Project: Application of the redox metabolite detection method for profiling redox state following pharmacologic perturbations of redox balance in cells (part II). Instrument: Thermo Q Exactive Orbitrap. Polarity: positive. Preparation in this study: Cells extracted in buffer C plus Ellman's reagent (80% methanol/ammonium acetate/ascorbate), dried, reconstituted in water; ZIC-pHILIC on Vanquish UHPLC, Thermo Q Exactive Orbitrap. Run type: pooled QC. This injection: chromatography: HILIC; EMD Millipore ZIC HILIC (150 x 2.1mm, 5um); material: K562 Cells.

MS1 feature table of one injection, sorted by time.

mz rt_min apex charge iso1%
462.145 8.84 1.7e5 - -
203.223 8.87 3.7e5 - -
309.128 8.87 3.4e5 - -
83.060 8.87 3.1e5 - -
185.963 8.87 2.9e5 - -
420.318 8.87 2.7e5 - -
122.096 8.87 2.0e5 - -
307.025 8.87 1.6e5 - -
308.217 8.87 8.2e4 - -
89.107 8.91 1.7e5 - -
332.330 8.91 1.4e5 - -
193.094 8.95 4.0e5 - -
252.077 8.95 3.6e5 - -
390.104 8.95 2.9e5 - -
143.019 8.95 2.9e5 - -
195.122 8.95 2.6e5 - -
171.138 8.95 1.8e5 - -
344.031 8.95 1.8e5 - -
74.060 8.95 1.3e5 - -
157.074 8.98 3.9e5 - -
535.118 8.98 3.6e5 - -
170.092 8.98 3.1e5 - -
263.073 8.98 3.0e5 - -
244.165 8.98 2.8e5 - -
261.120 8.98 2.8e5 - -
230.026 8.98 2.6e5 - -
124.024 8.98 2.0e5 - -
248.034 8.98 1.8e5 - -
551.095 8.98 1.7e5 - -
136.021 8.98 1.6e5 - -
339.344 8.98 1.6e5 - -
687.143 8.98 1.4e5 - -
386.146 8.98 1.4e5 - -
237.107 8.98 1.3e5 - -
190.034 8.98 1.2e5 - -
225.071 8.98 1.1e5 - -
144.065 8.98 1.1e5 - -
301.126 9.02 4.6e5 - -
325.126 9.02 4.5e5 - -
72.081 9.02 4.4e5 - -
339.263 9.02 4.1e5 - -
339.107 9.02 3.6e5 - -
175.119 9.02 2.8e5 - -
284.196 9.02 2.3e5 - -
118.079 9.02 2.3e5 - -
145.049 9.02 2.2e5 - -
625.736 9.02 2.1e5 - -
235.633 9.02 1.9e5 - -
154.044 9.02 1.8e5 - -
219.174 9.02 1.2e5 - -
610.181 9.02 1.0e5 - -
325.142 9.02 9.0e4 - -
191.040 9.05 3.0e5 - -
398.168 9.05 2.9e5 - -
130.142 9.05 1.5e5 - -
470.259 9.05 1.5e5 - -
665.162 9.05 1.3e5 - -
127.039 9.05 1.3e5 - -
421.335 9.05 9.2e4 - -
371.041 9.09 4.7e5 - -
316.126 9.09 3.8e5 - -
315.127 9.09 3.5e5 - -
358.163 9.09 2.9e5 - -
315.114 9.09 2.9e5 - -
172.116 9.09 2.5e5 - -
272.171 9.09 2.2e5 - -
428.036 9.09 1.6e5 - -
237.195 9.09 1.4e5 - -
524.056 9.09 1.3e5 - -
90.091 9.09 9.4e4 - -
85.048 9.13 4.3e5 - -
130.010 9.13 4.2e5 - -
73.790 9.13 3.4e5 - -
789.128 9.13 2.3e5 - -
73.789 9.13 2.2e5 - -
102.074 9.13 1.2e5 - -
328.011 9.13 1.1e5 - -
177.123 9.13 1.1e5 - -
131.162 9.13 1.0e5 - -
147.086 9.16 3.5e5 - -
228.195 9.16 2.0e5 - -
210.072 9.16 1.9e5 - -
146.833 9.16 1.5e5 - -
130.253 9.16 1.0e5 - -
190.118 9.20 3.5e5 - -
458.100 9.20 2.8e5 - -
279.101 9.20 2.6e5 - -
433.330 9.20 2.5e5 - -
161.096 9.20 2.0e5 - -
250.999 9.20 2.0e5 - -
85.052 9.20 1.3e5 - -
220.081 9.20 1.2e5 - -
191.164 9.20 1.1e5 - -
251.185 9.20 7.8e4 - -
147.066 9.23 3.6e5 - -
130.010 9.23 3.5e5 - -
85.028 9.23 2.3e5 - -
177.127 9.23 2.2e5 - -
708.128 9.23 2.2e5 - -
112.039 9.23 1.9e5 - -
147.062 9.23 1.9e5 - -
214.986 9.23 1.8e5 - -
225.071 9.23 1.3e5 - -
195.101 9.23 7.8e4 - -
633.118 9.27 3.7e5 - -
376.051 9.27 3.4e5 - -
144.982 9.27 3.4e5 - -
108.011 9.27 3.3e5 - -
253.032 9.27 3.0e5 - -
751.092 9.27 2.5e5 - -
143.048 9.27 2.5e5 - -
398.020 9.27 2.1e5 - -
163.133 9.27 1.9e5 - -
628.074 9.27 1.7e5 - -
219.174 9.27 1.7e5 - -
368.081 9.27 1.7e5 - -
331.061 9.27 1.3e5 - -
134.058 9.30 4.4e5 - -
551.072 9.30 4.3e5 - -
391.017 9.30 4.2e5 - -
500.055 9.30 4.0e5 - -
258.075 9.30 3.4e5 - -
387.035 9.30 3.3e5 - -
159.029 9.30 3.3e5 - -
265.113 9.30 3.0e5 - -
113.023 9.30 2.5e5 - -
378.083 9.30 2.1e5 - -
416.066 9.30 1.9e5 - -
795.054 9.30 1.9e5 - -
483.108 9.30 1.8e5 - -
127.019 9.30 1.6e5 - -
280.044 9.30 1.5e5 - -
100.112 9.30 1.0e5 - -
152.128 9.30 7.5e4 - -
361.056 9.34 3.8e5 - -
133.066 9.34 3.7e5 - -
449.036 9.34 3.1e5 - -
194.084 9.34 2.7e5 - -
324.022 9.34 2.5e5 - -
72.044 9.34 2.4e5 - -
323.144 9.34 2.3e5 - -
493.110 9.34 2.3e5 - -
420.014 9.34 2.0e5 - -
413.997 9.34 1.9e5 - -
194.117 9.34 1.8e5 - -
138.102 9.34 1.8e5 - -
240.035 9.34 1.7e5 - -
111.007 9.34 1.5e5 - -
334.196 9.34 1.4e5 - -
231.097 9.34 1.4e5 - -
274.103 9.34 1.4e5 - -
287.095 9.34 1.3e5 - -
499.047 9.34 1.3e5 - -
325.142 9.34 1.2e5 - -
405.058 9.34 1.2e5 - -
345.126 9.34 1.1e5 - -
283.059 9.34 1.1e5 - -
204.134 9.34 1.1e5 - -
845.062 9.34 1.0e5 - -
176.092 9.34 9.8e4 - -
868.866 9.34 8.4e4 - -
125.071 9.34 7.0e4 - -
538.162 9.34 6.5e4 - -
171.016 9.38 2.7e5 - -
375.052 9.38 2.5e5 - -
266.086 9.38 2.2e5 - -
256.012 9.38 1.7e5 - -
373.037 9.38 1.6e5 - -
214.995 9.38 1.5e5 - -
233.076 9.38 1.4e5 - -
361.171 9.38 1.3e5 - -
465.014 9.38 1.3e5 - -
450.104 9.38 1.2e5 - -
235.169 9.38 1.1e5 - -
163.075 9.38 1.1e5 - -
111.074 9.38 8.6e4 - -
205.086 9.38 8.3e4 - -
567.049 9.41 3.6e5 1 27
190.071 9.41 3.6e5 - -
383.038 9.41 3.5e5 - -
516.032 9.41 2.6e5 - -
157.074 9.41 1.9e5 - -
552.075 9.41 1.8e5 - -
470.024 9.41 1.7e5 - -
480.083 9.41 1.5e5 - -
868.367 9.41 1.5e5 - -
210.087 9.41 1.4e5 - -
176.103 9.41 1.2e5 - -
382.042 9.41 1.2e5 - -
172.060 9.41 1.1e5 - -
172.169 9.41 9.8e4 - -
208.169 9.41 9.6e4 - -
158.081 9.41 8.0e4 - -
566.155 9.41 7.7e4 - -
263.087 9.41 6.9e4 - -
161.128 9.41 6.1e4 - -
537.040 9.45 4.4e5 1 33
371.041 9.45 3.6e5 1 26
232.042 9.45 3.0e5 - -
376.041 9.45 2.5e5 - -
276.998 9.45 2.4e5 - -
212.052 9.45 1.8e5 - -
101.060 9.45 1.4e5 - -
179.106 9.45 1.2e5 - -
240.142 9.45 1.2e5 - -
219.047 9.45 1.1e5 - -
566.041 9.45 1.1e5 - -
201.025 9.45 9.5e4 - -
396.027 9.45 8.4e4 - -
480.068 9.45 7.9e4 - -
285.068 9.45 7.6e4 - -
214.032 9.45 7.1e4 - -
90.091 9.45 6.6e4 - -
333.176 9.48 3.7e5 - -
365.104 9.48 3.4e5 - -
169.985 9.48 2.6e5 - -
284.196 9.48 2.6e5 - -
162.076 9.48 2.4e5 - -
397.022 9.48 2.3e5 - -
226.180 9.48 2.2e5 - -
502.064 9.48 2.1e5 - -
249.095 9.48 1.8e5 - -
531.087 9.48 1.7e5 - -
219.995 9.48 1.3e5 - -
191.164 9.48 1.3e5 - -
294.053 9.48 8.7e4 - -
568.183 9.48 8.2e4 - -
177.024 9.48 7.0e4 - -
146.160 9.48 5.4e4 - -
221.003 9.52 4.7e5 - -
339.263 9.52 4.2e5 - -
190.107 9.52 4.2e5 - -
250.050 9.52 3.1e5 - -
267.097 9.52 1.7e5 - -
339.344 9.52 1.2e5 - -
241.154 9.52 1.2e5 - -
547.065 9.52 1.0e5 - -
384.114 9.52 1.0e5 - -
170.128 9.52 9.6e4 - -
130.142 9.52 9.4e4 - -
159.117 9.52 9.2e4 - -
183.078 9.52 8.5e4 - -
151.096 9.52 8.2e4 - -
360.149 9.52 4.3e4 - -
238.044 9.56 4.2e5 - -
136.061 9.56 4.2e5 - -
252.107 9.56 2.2e5 - -
313.175 9.56 1.0e5 - -
131.118 9.56 9.5e4 - -
147.162 9.56 9.5e4 - -
158.096 9.56 9.1e4 - -
544.173 9.56 8.4e4 - -
409.182 9.59 1.1e5 - -
279.158 9.63 2.9e5 - -
183.733 9.63 2.6e5 - -
363.186 9.63 2.1e5 - -
286.590 9.66 4.0e5 - -
480.652 9.66 3.2e5 - -
184.416 9.66 2.5e5 - -
353.095 9.70 4.8e5 - -
561.191 9.70 3.7e5 - -
71.073 9.70 3.6e5 - -
297.587 9.70 3.5e5 - -
578.225 9.70 3.0e5 - -
91.784 9.70 3.0e5 - -
166.062 9.70 2.2e5 - -
239.148 9.70 1.8e5 - -
80.973 9.70 1.7e5 - -
516.151 9.73 4.8e5 - -
397.102 9.73 3.0e5 - -
366.950 9.73 2.4e5 - -
184.048 9.77 2.3e5 - -
82.014 9.77 2.2e5 - -
308.578 9.77 1.2e5 - -
184.043 9.81 2.7e5 - -
263.049 9.81 1.8e5 - -
265.079 9.84 2.3e5 - -
401.138 9.84 2.3e5 - -
396.163 9.84 1.9e5 - -
215.222 9.84 1.4e5 - -
160.079 9.84 1.3e5 - -
100.112 9.84 1.2e5 - -
409.182 9.84 8.1e4 - -
116.034 9.88 4.3e5 - -
732.096 9.88 3.0e5 - -
195.122 9.88 2.5e5 - -
250.093 9.88 2.0e5 - -
203.222 9.88 2.0e5 - -
339.079 9.88 1.8e5 - -
726.082 9.88 1.5e5 - -
760.581 9.88 1.5e5 - -
154.044 9.88 1.4e5 - -
285.118 9.88 9.7e4 - -
353.121 9.88 9.5e4 - -
264.054 9.88 9.2e4 - -
76.458 9.88 8.1e4 - -
378.068 9.91 2.9e5 - -
274.068 9.91 2.2e5 - -
376.026 9.91 2.1e5 - -
135.048 9.91 1.9e5 - -
264.047 9.91 1.8e5 - -
74.024 9.91 1.3e5 - -
335.090 9.91 1.3e5 - -
151.096 9.91 1.1e5 - -
138.102 9.91 1.1e5 - -
89.107 9.91 9.0e4 - -
100.075 9.91 7.1e4 - -
308.070 9.91 6.5e4 - -
328.056 9.95 2.9e5 - -
195.002 9.95 2.0e5 - -
165.088 9.95 1.9e5 - -
716.153 9.95 1.6e5 - -
549.033 9.95 1.6e5 - -
178.008 9.95 1.2e5 - -
361.074 9.95 1.1e5 - -
197.040 9.95 8.0e4 - -
415.211 9.95 7.2e4 - -
123.091 9.95 5.6e4 - -
157.080 9.99 2.6e5 - -
271.103 9.99 9.1e4 - -
192.138 9.99 7.0e4 - -
174.039 9.99 6.4e4 - -
154.086 9.99 5.4e4 - -
738.086 10.02 1.9e5 - -
450.018 10.02 1.3e5 - -
340.027 10.02 1.3e5 - -
192.050 10.02 1.2e5 - -
361.051 10.02 9.6e4 - -
277.150 10.02 8.9e4 - -
178.122 10.02 8.8e4 - -
511.095 10.02 8.5e4 - -
131.162 10.02 8.1e4 - -
193.133 10.02 4.0e4 - -
522.135 10.06 2.9e5 - -
448.047 10.06 2.8e5 - -
417.090 10.06 2.3e5 - -
310.112 10.06 1.7e5 - -
275.052 10.06 1.4e5 - -
136.048 10.06 1.3e5 - -
125.090 10.06 1.1e5 - -
491.032 10.06 9.7e4 - -
544.121 10.06 9.0e4 - -
399.346 10.06 6.2e4 - -
117.091 10.06 5.7e4 - -
550.105 10.10 4.6e5 - -
275.038 10.10 3.5e5 1 14
606.144 10.10 2.3e5 - -
639.071 10.10 1.6e5 - -
195.016 10.10 1.6e5 - -
184.055 10.10 1.4e5 - -
428.178 10.10 1.2e5 - -
409.026 10.10 1.2e5 - -
212.084 10.10 1.1e5 - -
245.060 10.10 1.1e5 - -
227.125 10.10 1.1e5 - -
427.036 10.10 9.8e4 - -
315.058 10.10 9.8e4 - -
315.142 10.10 8.2e4 - -
170.129 10.10 7.9e4 - -
377.097 10.10 7.0e4 - -
212.124 10.10 6.4e4 - -
150.112 10.10 6.3e4 - -
123.979 10.10 6.0e4 - -
297.131 10.10 5.5e4 - -
89.060 10.10 5.4e4 - -
308.064 10.10 3.4e4 - -
656.097 10.13 4.7e5 - -
213.040 10.13 4.6e5 - -
325.101 10.13 4.2e5 - -
290.020 10.13 3.8e5 - -
420.331 10.13 3.3e5 - -
841.103 10.13 3.1e5 1 26
237.996 10.13 2.6e5 - -
194.032 10.13 2.4e5 - -
422.035 10.13 2.4e5 - -
90.055 10.13 2.3e5 - -
263.054 10.13 2.2e5 - -
258.109 10.13 2.0e5 - -
343.164 10.13 1.8e5 - -
348.069 10.13 1.6e5 - -
325.042 10.13 1.5e5 - -
257.041 10.13 1.5e5 - -
146.980 10.13 1.4e5 - -
325.153 10.13 1.3e5 - -
467.043 10.13 1.3e5 - -
343.112 10.13 1.3e5 - -
291.016 10.13 1.2e5 - -
300.083 10.13 1.2e5 - -
112.050 10.13 1.1e5 - -
448.363 10.13 1.1e5 - -
464.373 10.13 1.1e5 - -
483.045 10.13 1.1e5 - -
79.021 10.13 1.0e5 - -
139.123 10.13 9.9e4 - -
757.086 10.13 9.6e4 - -
400.243 10.13 8.9e4 - -
90.091 10.13 8.7e4 - -
391.283 10.13 8.6e4 - -
184.057 10.13 8.4e4 - -
150.026 10.13 7.9e4 - -
